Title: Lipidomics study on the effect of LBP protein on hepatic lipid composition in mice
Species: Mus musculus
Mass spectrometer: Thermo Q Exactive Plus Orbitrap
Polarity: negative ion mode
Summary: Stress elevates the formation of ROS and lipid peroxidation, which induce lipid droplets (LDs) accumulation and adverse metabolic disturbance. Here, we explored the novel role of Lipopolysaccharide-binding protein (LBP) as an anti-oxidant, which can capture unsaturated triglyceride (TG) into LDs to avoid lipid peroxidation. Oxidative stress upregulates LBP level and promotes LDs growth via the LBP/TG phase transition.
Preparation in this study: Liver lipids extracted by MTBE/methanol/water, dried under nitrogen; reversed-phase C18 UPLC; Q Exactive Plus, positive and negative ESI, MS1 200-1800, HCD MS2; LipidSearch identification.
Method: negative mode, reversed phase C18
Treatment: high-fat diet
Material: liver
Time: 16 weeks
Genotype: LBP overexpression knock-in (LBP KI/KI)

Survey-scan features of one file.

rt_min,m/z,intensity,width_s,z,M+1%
16.50,236.1035,1.7e5,81,-,-
16.50,221.1529,1.0e5,65,-,-
16.50,214.9887,5.3e4,11,-,-
16.50,299.1843,5.1e4,149,-,-
16.50,415.1070,4.6e4,14,-,-
16.50,496.7515,4.3e4,86,-,-
16.50,401.1395,4.2e4,7,-,-
16.50,226.0886,4.2e4,10,-,-
16.50,249.8059,3.6e4,38,-,-
16.50,366.7294,3.6e4,22,-,-
16.50,231.1220,3.5e4,92,-,-
16.52,1002.8446,1.9e5,5,1,87
16.52,1403.9863,1.0e5,8,1,103
16.52,225.9582,7.1e4,70,-,-
16.52,336.9391,6.7e4,26,-,-
16.52,313.2000,4.8e4,363,-,-
16.52,269.1376,4.2e4,145,-,-
16.52,227.1633,4.0e4,135,-,-
16.52,220.1447,3.6e4,14,-,-
16.52,271.1533,3.6e4,59,-,-
16.52,292.0426,3.5e4,129,-,-
16.52,311.1842,3.5e4,145,-,-
16.54,215.0201,1.8e5,637,-,-
16.54,215.0236,6.4e4,95,-,-
16.54,215.0663,6.4e4,44,-,-
16.54,316.0341,5.6e4,118,-,-
16.54,835.6112,4.7e4,26,-,-
16.54,256.2342,3.5e4,70,-,-
16.56,213.0134,9.4e4,58,-,-
16.56,1431.0016,4.2e4,8,-,-
16.59,453.9228,4.2e4,11,-,-
16.59,225.1475,3.7e4,29,-,-
16.59,298.9998,3.5e4,60,-,-
16.61,442.8908,1.1e5,8,-,-
16.61,439.8851,1.1e5,12,-,-
16.61,514.8898,9.0e4,11,-,-
16.61,313.8635,8.0e4,8,-,-
16.61,588.8940,7.7e4,8,-,-
16.61,443.0670,7.3e4,12,-,-
16.61,296.8882,5.8e4,10,-,-
16.61,578.8650,5.8e4,7,-,-
16.61,207.8679,5.6e4,12,-,-
16.61,208.9427,5.1e4,12,-,-
16.61,415.0392,5.0e4,11,-,-
16.61,507.8725,5.0e4,5,-,-
16.61,468.8933,4.9e4,10,-,-
16.61,252.7757,4.8e4,7,-,-
16.61,333.9357,4.5e4,8,-,-
16.61,456.8577,4.0e4,5,-,-
16.61,298.8850,4.0e4,10,-,-
16.61,317.8778,3.6e4,8,-,-
16.61,272.7958,3.6e4,7,-,-
16.61,530.8618,3.5e4,7,-,-
16.63,374.9040,1.4e5,11,-,-
16.63,510.8777,7.7e4,11,-,-
16.63,401.1200,6.3e4,10,-,-
16.63,376.9010,5.1e4,7,-,-
16.63,444.8879,5.0e4,7,-,-
16.63,364.8751,4.4e4,10,-,-
16.63,502.1345,3.5e4,81,-,-
16.66,285.9065,8.8e4,116,-,-
16.68,299.9584,7.9e4,63,-,-
16.68,279.2309,4.0e4,42,-,-
16.68,284.1929,3.8e4,225,-,-
16.68,215.0682,3.7e4,10,-,-
16.70,928.8289,1.1e5,8,1,59
16.70,309.1689,6.3e4,101,-,-
16.70,214.9516,6.1e4,70,-,-
16.70,303.1427,4.3e4,150,-,-
16.73,902.8132,2.2e5,7,1,66
16.73,990.8431,7.6e4,5,-,-
16.73,954.8420,4.7e4,7,-,-
16.75,228.1585,5.6e4,45,-,-
16.75,315.1793,3.7e4,8,-,-
16.77,223.0264,2.1e5,5,-,-
16.77,405.2649,1.4e5,8,-,-
16.77,242.1743,1.1e5,51,-,-
16.77,313.0763,7.7e4,16,-,-
16.77,214.9922,6.3e4,157,-,-
16.77,223.9763,6.2e4,99,-,-
16.77,241.1790,6.0e4,103,-,-
16.77,494.6140,5.5e4,25,-,-
16.77,215.1633,5.3e4,73,-,-
16.77,306.0921,3.9e4,8,-,-
16.79,239.0905,7.7e4,99,-,-
16.79,404.9260,6.8e4,15,-,-
16.79,299.0967,3.7e4,14,-,-
16.82,239.9011,2.3e5,105,-,-
16.82,215.0639,6.5e4,30,-,-
16.82,301.5404,3.7e4,30,-,-
16.82,239.1635,3.7e4,65,-,-
16.84,214.9982,1.5e5,188,-,-
16.84,207.1008,4.1e4,103,-,-
16.86,1004.8603,2.0e5,6,1,69
16.89,916.8285,5.4e4,6,-,-
16.89,229.1789,4.4e4,133,-,-
16.89,334.1367,4.3e4,8,-,-
16.91,364.8752,4.8e4,8,-,-
16.91,406.8778,3.9e4,96,-,-
16.91,502.1349,3.8e4,10,-,-
